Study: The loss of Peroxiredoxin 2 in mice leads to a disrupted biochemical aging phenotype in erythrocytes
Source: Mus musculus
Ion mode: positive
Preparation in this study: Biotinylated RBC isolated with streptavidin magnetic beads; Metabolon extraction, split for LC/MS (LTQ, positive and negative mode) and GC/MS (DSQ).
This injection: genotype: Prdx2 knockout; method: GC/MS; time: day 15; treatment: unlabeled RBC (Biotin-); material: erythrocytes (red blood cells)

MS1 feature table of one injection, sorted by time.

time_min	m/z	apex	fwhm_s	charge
13.71	117.1	6.3e4	2	-
13.71	135.2	6.7e4	1	-
13.72	129.3	7.2e4	1	-
13.73	340.6	8.1e4	2	-
13.74	206.3	1.8e5	4	-
13.74	429.2	1.0e5	1	-
13.74	149.1	7.0e4	5	-
13.74	145.1	7.5e4	1	-
13.75	118.9	8.0e4	1	-
13.75	133.3	9.3e4	1	-
13.76	299.2	1.6e5	3	1
13.76	249.0	7.2e4	1	-
13.77	205.8	9.6e4	6	-
13.77	326.8	7.8e4	4	-
13.78	221.2	1.1e5	2	-
13.78	280.3	8.3e4	2	-
13.78	342.1	7.6e4	4	-
13.78	325.0	8.7e4	3	-
13.80	190.1	6.7e4	2	-
13.80	355.0	6.6e4	3	-
13.81	210.6	6.4e4	3	-
13.81	135.2	7.7e4	1	-
13.81	265.1	6.5e4	6	-
13.82	57.1	6.7e4	1	-
13.82	340.7	9.1e4	1	-
13.83	95.1	7.0e4	5	-
13.83	78.1	6.8e4	1	-
13.83	163.0	6.4e4	1	-
13.83	131.1	6.4e4	4	-
13.84	129.1	7.3e4	2	-
13.84	311.4	7.2e4	2	-
13.84	146.2	6.7e4	2	-
13.85	253.2	6.4e4	2	-
13.85	69.2	7.9e4	5	-
13.85	116.0	6.9e4	2	-
13.86	128.8	8.8e4	2	-
13.86	428.9	7.3e4	1	-
13.86	144.0	6.6e4	2	-
13.87	72.0	9.7e4	3	-
13.87	204.7	8.6e4	3	-
